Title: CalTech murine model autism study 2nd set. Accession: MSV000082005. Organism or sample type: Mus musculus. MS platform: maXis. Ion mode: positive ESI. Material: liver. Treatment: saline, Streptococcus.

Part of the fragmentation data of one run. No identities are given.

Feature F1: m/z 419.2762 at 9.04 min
intense (> 50 %) at m/z 419.2733.
moderate (10–50 %) at m/z 266.9503.
faint (≤ 10 %) at m/z 123.0547	131.0009	153.1686	167.0271	182.0926	192.0279	195.0673	217.0181	220.9511	246.9862	247.0942	261.9634	304.0130	322.9978	326.3418	329.1960	329.9428	335.9567	337.0155	346.3667	355.0186	356.1191	372.3834	380.1459	380.9045	404.0367.

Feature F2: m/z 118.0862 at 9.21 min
intense (> 50 %) at m/z 118.0869.
faint (≤ 10 %) at m/z 116.9719	117.0733	117.9585	117.9767.

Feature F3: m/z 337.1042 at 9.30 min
intense (> 50 %) at m/z 337.1076.
moderate (10–50 %) at m/z 276.9323.
faint (≤ 10 %) at m/z 112.9918	137.0962	139.8873	155.9774	161.0092	206.0160	219.0373	230.8999	234.9439	240.9793	254.9423	271.8978	279.1711	279.9655	290.9633	292.9625	294.1593	319.0074	320.2800	335.0354	335.1850	335.2186.

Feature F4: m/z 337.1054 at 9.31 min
intense (> 50 %) at m/z 337.1027.
moderate (10–50 %) at m/z 135.1195.
faint (≤ 10 %) at m/z 109.0231	115.0380	151.0077	158.9067	175.0325	182.9091	195.0473	202.0281	202.8945	218.9192	220.9632	233.9084	240.8920	263.0115	277.9771	278.2206	290.9389	294.9061	296.9113	301.1568	308.9063	313.0518	318.9338	335.1371	335.2132.

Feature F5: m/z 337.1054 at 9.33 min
intense (> 50 %) at m/z 337.1060.
moderate (10–50 %) at m/z 274.9488	280.2596	283.8888	300.9214.
faint (≤ 10 %) at m/z 105.0674	115.0368	130.9971	167.9855	176.0850	190.0385	194.9338	198.9217	200.9137	208.9347	218.0114	219.0193	233.9078	234.9242	244.8668	248.9359	254.8844	264.9560	270.9341	274.9138	280.2962	312.9030	332.9318.

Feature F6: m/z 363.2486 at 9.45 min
intense (> 50 %) at m/z 117.0924	117.9694	154.9671	239.0925	296.8285	308.2649	361.2372.
moderate (10–50 %) at m/z 129.1291	135.0023	139.0421	148.8832	159.0145	162.8595	177.0101	210.9310	223.0974	273.1645	295.1431	302.2502	325.1834	338.8162.

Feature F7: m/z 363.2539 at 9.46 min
intense (> 50 %) at m/z 363.2532.
moderate (10–50 %) at m/z 134.0775	201.1157	361.1799.
faint (≤ 10 %) at m/z 117.9864	179.0348	187.0983	202.8922	221.0756	221.1172	223.0840	240.9066	251.0199	261.9609	270.7245	276.9285	287.9294	290.8067	290.9954	301.2107	304.8923	305.0127	332.9604	337.9766	358.7773	360.9458	361.1312	361.2374.

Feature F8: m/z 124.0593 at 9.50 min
intense (> 50 %) at m/z 124.0580.
moderate (10–50 %) at m/z 80.0459	96.0807.

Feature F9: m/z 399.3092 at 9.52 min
intense (> 50 %) at m/z 399.3125.
faint (≤ 10 %) at m/z 95.0823	105.0442	115.0374	123.0804	143.9737	163.1522	186.9516	194.9469	195.1212	216.0324	218.9019	220.8922	236.8938	260.9166	272.2112	293.8621	305.9594	307.9078	312.9398	325.0924	336.9373	351.8317	365.0538	368.8220	386.9234	397.3032	397.4201.

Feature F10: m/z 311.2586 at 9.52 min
intense (> 50 %) at m/z 85.0304	123.0525	131.0014	167.0826	175.0948	184.0490	211.0493	214.0727	215.9731	219.9316	223.1707	227.0833	239.0442	254.9150	260.9541	270.3224	271.1064	280.0955	292.0811	299.1863	309.1616.
moderate (10–50 %) at m/z 162.9018	177.9160	184.9513	201.0028	209.0890	223.0486	293.2164.

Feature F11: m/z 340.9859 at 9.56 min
intense (> 50 %) at m/z 266.9492.
moderate (10–50 %) at m/z 124.8949	131.0017	173.8877	178.1682	201.1690	206.9260	210.9258	218.9275	236.9365	248.9363	249.1016	254.9142	254.9404	256.9419	257.9326	271.9794	284.2434	292.9666	315.9748	322.9752	324.7064.
faint (≤ 10 %) at m/z 176.9181	205.0371	246.9460	250.9367	250.9586	276.9292.

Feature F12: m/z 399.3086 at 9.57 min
intense (> 50 %) at m/z 399.3052.
moderate (10–50 %) at m/z 259.9789	287.1287	306.8116	397.2155.
faint (≤ 10 %) at m/z 121.1008	131.0797	157.0998	178.9860	191.0333	198.9309	234.9147	254.1197	259.0492	275.9438	276.8857	286.0663	312.8462	334.9073	351.8376	355.3858	359.8402	367.6987	376.9506	384.3380	387.0049	396.1968	397.4152.

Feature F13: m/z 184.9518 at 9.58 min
intense (> 50 %) at m/z 161.9682	184.9545.
moderate (10–50 %) at m/z 115.9657	117.9782	127.9751	132.9667	135.9775	137.9845	140.9872	143.9581	143.9972	148.9751	151.9877	160.9747	161.9899	163.9694	166.9858	171.9659	172.9507	178.9741	179.9784.
faint (≤ 10 %) at m/z 137.9613	139.9863	141.9534	155.9908	161.1012	162.9745.

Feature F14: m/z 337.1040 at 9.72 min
intense (> 50 %) at m/z 337.1043.
moderate (10–50 %) at m/z 80.9520	102.9828	107.9668	140.9825	157.0193	199.0235	201.0238	227.0630	236.9379	241.0266	264.8949	265.0868	279.0937	281.0827	295.8977	318.1506	333.1331	335.1472	335.2185	335.2528.
faint (≤ 10 %) at m/z 186.8963	209.0420	227.0470	234.9376	254.9516	329.9822	335.1932.

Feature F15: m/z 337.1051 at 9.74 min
intense (> 50 %) at m/z 337.1050.
moderate (10–50 %) at m/z 185.0136	186.8773	203.0019	215.0335	282.0027	323.9576	327.7556	335.1469	335.2565.
faint (≤ 10 %) at m/z 115.0377	140.9016	162.9111	185.0410	190.9906	194.9713	203.0229	204.0312	211.0255	212.0408	212.8887	223.0331	227.0265	227.0647	264.0652	279.0756	279.8033	335.1878.

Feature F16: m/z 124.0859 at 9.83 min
intense (> 50 %) at m/z 124.0866.
moderate (10–50 %) at m/z 84.9594	93.0187	96.0427	115.9411	115.9702.

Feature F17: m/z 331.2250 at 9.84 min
intense (> 50 %) at m/z 331.2283.
moderate (10–50 %) at m/z 79.0218	95.0131	115.0396	175.0382	229.8880	236.8764	246.9482	256.8988	259.7298	266.9493	277.9175	310.9102	329.2285.
faint (≤ 10 %) at m/z 149.0554	166.9814	218.9234	224.9064	241.8642	241.9016	247.9055	258.9349	265.1408	272.9062	284.9742	306.8758	313.7962	329.0757.

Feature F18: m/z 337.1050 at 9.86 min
intense (> 50 %) at m/z 337.1042.
moderate (10–50 %) at m/z 115.0440	137.0898	147.1160	206.9347	212.9733	223.8892	236.9371	266.8977	294.9056	296.8957	319.2860.
faint (≤ 10 %) at m/z 165.0094	170.8678	174.8956	187.0564	218.9237	234.9399	248.9348	258.8801	291.1030	293.9118	302.7997	311.8896	313.0018	319.2531	335.1599	335.2475.

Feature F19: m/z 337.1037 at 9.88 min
intense (> 50 %) at m/z 337.1050.
moderate (10–50 %) at m/z 81.0724	99.9889	202.8929	265.2020	267.9496	276.8852	276.9244	292.8366	294.9036	303.1703	335.2579.
faint (≤ 10 %) at m/z 130.9983	159.0336	171.8873	187.0052	188.8878	195.1264	210.9299	210.9603	230.0148	254.8560	254.8975	264.9592	265.8898	269.8820	278.8533	335.1603.

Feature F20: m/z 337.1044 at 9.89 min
intense (> 50 %) at m/z 337.1057.
moderate (10–50 %) at m/z 219.8729	294.9213	334.8162.
faint (≤ 10 %) at m/z 149.0146	181.9123	194.8816	194.9830	199.8532	212.9422	217.0292	239.0545	251.0186	264.8984	265.8531	266.9391	272.0698	276.9369	276.9844	288.8966	290.8483	290.9344	292.8593	293.9191	294.0266	302.7959	312.9105	312.9975.

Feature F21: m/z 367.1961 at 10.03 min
intense (> 50 %) at m/z 367.1926.
moderate (10–50 %) at m/z 197.0868	222.8658	334.0592	365.1491.
faint (≤ 10 %) at m/z 107.0867	123.0645	125.0593	133.1000	134.9940	136.0509	153.0905	157.0217	164.1492	188.9968	203.0699	207.1375	236.0833	248.0299	249.0866	278.7681	287.9191	289.1086	292.8527	293.2233	297.8983	311.2446	349.2540.

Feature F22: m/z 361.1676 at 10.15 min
intense (> 50 %) at m/z 361.1697.
moderate (10–50 %) at m/z 112.9945	140.9844	154.9812	155.0016	158.8569	167.0019	179.0344	182.0093	183.0390	185.0128	189.0065	190.0139	193.0226	198.9848	203.0118	205.0223	205.0527	207.0255	221.9447	223.0294	227.0388	265.0679	266.0821	275.2191	277.0697	286.7017	359.1698.

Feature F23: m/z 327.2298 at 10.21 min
intense (> 50 %) at m/z 327.2332.
moderate (10–50 %) at m/z 127.0387	135.1192	150.0578	166.0777	217.0718	231.8465	233.8994	238.8797	251.9040	279.9055	310.3021	311.2112	325.2051.
faint (≤ 10 %) at m/z 83.0823	115.0365	163.0186	191.9619	243.8854	256.0792	264.9574	271.1022	279.8351	284.9185	285.2806	293.0943	301.1593	325.1468.

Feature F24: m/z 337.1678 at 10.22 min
intense (> 50 %) at m/z 337.1679.
moderate (10–50 %) at m/z 157.0163	169.0200	174.9933	189.0069	199.0319	203.0125.
faint (≤ 10 %) at m/z 131.0009	143.0019	144.9951	146.9985	154.9979	164.9965	167.0033	170.9949	183.0312	191.0029	193.0300	201.0094	215.0302	228.8953	235.1040	237.0439	239.0315	239.0602	251.8990	253.0611	335.1692.

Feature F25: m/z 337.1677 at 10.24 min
intense (> 50 %) at m/z 337.1676.
moderate (10–50 %) at m/z 155.0008	174.9901	189.0055	225.0452	243.0569	335.1483.
faint (≤ 10 %) at m/z 140.9873	153.0090	157.0141	167.0320	169.0126	170.9926	171.0354	173.0168	184.9868	185.0106	191.0111	198.9777	199.0259	203.0216	209.0167	211.0223	225.0973	236.9373	255.0678	257.0641	267.0916.

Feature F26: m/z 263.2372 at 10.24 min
intense (> 50 %) at m/z 263.2405.
moderate (10–50 %) at m/z 110.0949	123.1169	131.0422	133.1016	137.0971	163.1433	203.1860	222.9461	245.2233.
faint (≤ 10 %) at m/z 95.0857	97.1005	151.1500	223.9888	228.8993	236.9016	246.2323	252.9139	256.8841.

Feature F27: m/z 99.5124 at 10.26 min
intense (> 50 %) at m/z 97.0093.
moderate (10–50 %) at m/z 79.9962	89.0031	96.0094	98.0056.

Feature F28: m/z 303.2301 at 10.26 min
intense (> 50 %) at m/z 135.1156	180.9781	204.9219	205.1957	262.1189	278.8197	278.9583	284.2885	287.2476	301.2874.
moderate (10–50 %) at m/z 234.0140	235.1689	251.8808	301.1663.

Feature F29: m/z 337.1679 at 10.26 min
intense (> 50 %) at m/z 174.9937	337.1644.
moderate (10–50 %) at m/z 166.9948	169.0227	171.0037	171.0312	177.0002	185.0101	189.0043	193.0063	203.0006	210.9971	225.0424	235.0989	264.8997.
faint (≤ 10 %) at m/z 143.0812	144.9977	160.9903	169.0047	183.0379	184.9865	199.0461	218.9054	267.0811	289.1203	296.9998	320.2042	335.1472.

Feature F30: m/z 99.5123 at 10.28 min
intense (> 50 %) at m/z 88.0017	88.0256	98.0050.
moderate (10–50 %) at m/z 97.0103.

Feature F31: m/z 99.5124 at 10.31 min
intense (> 50 %) at m/z 97.0071.
moderate (10–50 %) at m/z 88.0024	98.0073.

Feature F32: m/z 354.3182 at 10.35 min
intense (> 50 %) at m/z 331.3030	354.3193.
moderate (10–50 %) at m/z 149.9641	192.8761	233.0593	239.2317	293.9153	307.3843	313.3079	332.3148	338.3008	339.2089.
faint (≤ 10 %) at m/z 83.0205	89.0405	97.1010	107.0490	133.9794	198.8648	205.0202	213.8867	215.1853	219.8915	236.8944	263.9280	264.0314	331.8892	339.1145	352.3896.

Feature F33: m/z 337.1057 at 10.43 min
intense (> 50 %) at m/z 337.1066.
moderate (10–50 %) at m/z 137.0543	164.8596	172.0151	186.8591	194.9176	218.0757	221.0695	232.8889	245.0433	256.8997	264.8879	282.9069	295.8886.
faint (≤ 10 %) at m/z 192.8727	209.8673	216.9175	220.9972	235.1623	294.9019	296.8319	298.9195.

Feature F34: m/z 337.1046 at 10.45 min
intense (> 50 %) at m/z 337.1046.
moderate (10–50 %) at m/z 211.8984	246.9147.
faint (≤ 10 %) at m/z 105.0710	138.0500	151.9669	165.1681	180.9267	188.8805	197.0466	216.9617	217.0670	229.0566	234.9350	246.9435	250.1866	264.9021	272.1377	288.8772	294.8896	294.9072	313.8534	315.8671	317.1365	320.8896	331.8842	335.1863	335.2544.

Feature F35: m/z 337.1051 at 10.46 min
intense (> 50 %) at m/z 337.1080.
moderate (10–50 %) at m/z 115.9636	119.0908	144.0040	214.9057	249.1169	269.9642	289.9091	291.9395	314.1502	316.8965	322.0996	335.2195.
faint (≤ 10 %) at m/z 177.0553	202.8839	209.1155	213.0363	236.9181	239.8782	250.9303	250.9475	251.0561	264.8960	264.9395	281.9081	308.8604	312.8954	312.9232.

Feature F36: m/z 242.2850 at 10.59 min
intense (> 50 %) at m/z 242.2883.
faint (≤ 10 %) at m/z 83.0866	162.9053	181.9471	200.9712	219.9209	220.9057	228.8552	231.8897	233.0916	234.8946	240.1071.

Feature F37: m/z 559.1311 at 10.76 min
intense (> 50 %) at m/z 559.1348.
moderate (10–50 %) at m/z 117.0885	140.0725	233.1572	300.0399	302.0580	373.0971	376.8497	386.7140	409.2680	414.0100	423.3014	446.7542	455.1456.
faint (≤ 10 %) at m/z 80.9461	225.0626	283.2567	318.8362	372.0870	439.1388	457.1992	463.7647	466.6606	481.2781	498.0338	545.6575	553.5040	557.4107.

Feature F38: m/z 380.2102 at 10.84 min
intense (> 50 %) at m/z 357.1910.
moderate (10–50 %) at m/z 140.9916	167.0388	167.1503	185.0015	203.0231	338.3343	339.1815	357.1519	359.1874.
faint (≤ 10 %) at m/z 121.1006	136.9303	143.0017	171.0203	179.0105	179.0926	181.0301	197.0827	198.9923	201.0297	212.9969	221.0881	233.0880	245.0899	287.2375	338.1646	340.1926	358.1444.

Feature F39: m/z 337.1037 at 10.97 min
intense (> 50 %) at m/z 142.9440	156.9885	184.8887	200.9159	232.8346	233.8964	234.8994	248.9379	257.9912	274.9394	295.1747	312.8999	328.2489	335.1521	335.3395.
moderate (10–50 %) at m/z 187.0687	196.8626	247.1045	273.9102	314.9219	319.1437	335.3000.

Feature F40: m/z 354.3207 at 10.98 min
intense (> 50 %) at m/z 331.3049	354.3182.
moderate (10–50 %) at m/z 75.0215	93.0772	95.0143	127.0954	147.0850	175.1368	223.1663	313.2907	314.2921	331.2659	332.3054.
faint (≤ 10 %) at m/z 77.0034	84.0826	115.9615	131.0869	135.0829	169.1367	184.9424	213.2510	223.8746	267.2552	295.2686	328.8235	333.3123	349.3262	351.8468.

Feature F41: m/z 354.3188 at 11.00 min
intense (> 50 %) at m/z 331.2990.
moderate (10–50 %) at m/z 89.0324	103.0525	117.0742	145.1093	267.2595	313.2864	324.0808	349.8561	354.3191.
faint (≤ 10 %) at m/z 75.0273	80.9486	85.0471	95.0709	129.0746	131.0863	135.0856	142.0991	177.1273	179.0678	181.9739	188.9680	222.8730	242.0424	253.2767	310.2056	310.9301	351.8001.

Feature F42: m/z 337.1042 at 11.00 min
intense (> 50 %) at m/z 337.1030.
moderate (10–50 %) at m/z 294.8995	335.2334.
faint (≤ 10 %) at m/z 119.0861	136.0484	189.8916	216.8738	224.9220	282.8943	296.3078	296.9158	297.0109	297.1592	313.8680	320.9801	331.9588.

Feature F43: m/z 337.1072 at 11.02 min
intense (> 50 %) at m/z 337.1075.
moderate (10–50 %) at m/z 312.9084.
faint (≤ 10 %) at m/z 90.9770	95.0506	123.1151	179.1044	197.8176	197.9459	210.0845	235.2050	236.8984	238.8764	246.8754	263.9106	264.8980	269.0754	274.9855	308.8660	312.9988	331.2216	335.2069.

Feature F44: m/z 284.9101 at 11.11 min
intense (> 50 %) at m/z 118.9658	233.9004	237.0116	251.9123	252.9144	261.8935	283.2521.
moderate (10–50 %) at m/z 113.0620	125.0891	129.1565	156.9714	167.0365	168.0589	215.8861	228.8944	238.8743	238.9477	262.9249	265.1566	279.9037	283.2760.

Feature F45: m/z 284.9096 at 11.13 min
intense (> 50 %) at m/z 127.1096	215.0825	233.9049	243.8851	251.9123	261.8985	283.1581	283.2572.
moderate (10–50 %) at m/z 116.9707	168.0265	185.1050	220.8649	221.0070	221.8860	224.1076	226.8977	238.8751	242.2788	253.8868	255.0864	269.9221	270.0495	276.8748	283.1172.

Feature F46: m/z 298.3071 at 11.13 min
intense (> 50 %) at m/z 256.2629.
moderate (10–50 %) at m/z 257.2672.
faint (≤ 10 %) at m/z 82.0632	204.8920	233.8973	252.9068	258.2749	295.0797.

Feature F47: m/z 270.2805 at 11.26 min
intense (> 50 %) at m/z 270.2835.
faint (≤ 10 %) at m/z 155.0189	186.9508	188.9393	207.2113	252.2643.

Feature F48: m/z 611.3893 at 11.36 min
intense (> 50 %) at m/z 611.3883.
moderate (10–50 %) at m/z 608.9135.
faint (≤ 10 %) at m/z 87.0428	88.0469	157.1191	183.0655	184.8833	200.1263	203.1317	229.1430	261.1654	283.1451	338.1959	362.8059	371.2396	387.2438	399.2387	404.7495	441.0418	446.1206	451.8523	501.3805	550.9995	559.8730	588.3821	590.2592	594.9481	609.4156.

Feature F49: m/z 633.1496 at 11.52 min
intense (> 50 %) at m/z 633.1501.
moderate (10–50 %) at m/z 87.0417	172.0989	372.1086	447.1244.
faint (≤ 10 %) at m/z 149.0453	152.0721	184.8904	223.0594	225.0362	226.0426	233.1707	290.7899	299.0787	301.0007	305.2740	355.0569	356.0607	358.0656	359.0604	373.0828	373.1058	417.2392	445.1157	568.7159	591.3348	629.5942	631.3898.

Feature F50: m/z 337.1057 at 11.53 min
intense (> 50 %) at m/z 298.3109.
moderate (10–50 %) at m/z 299.3151	337.1037.
faint (≤ 10 %) at m/z 80.9499	85.0996	96.0786	99.0775	123.1149	164.0583	195.1069	200.2035	221.0471	230.8409	242.8248	258.9047	261.7506	262.0298	263.2393	264.8883	291.9885	295.8983	298.2350	299.2314	300.8178	312.7770	315.9568	318.8911	335.0682.

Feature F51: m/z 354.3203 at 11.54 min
intense (> 50 %) at m/z 331.3016	354.3184.
moderate (10–50 %) at m/z 77.0055	85.0967	108.0516	111.0643	119.0683	131.0890	149.1018	286.2490	311.2642	313.2977.
faint (≤ 10 %) at m/z 75.0250	81.0670	95.0170	103.0763	121.0253	126.0318	185.0581	219.1805	256.1453	295.2801	303.8291	323.3678	332.3181	349.3161	350.3065	352.1675.
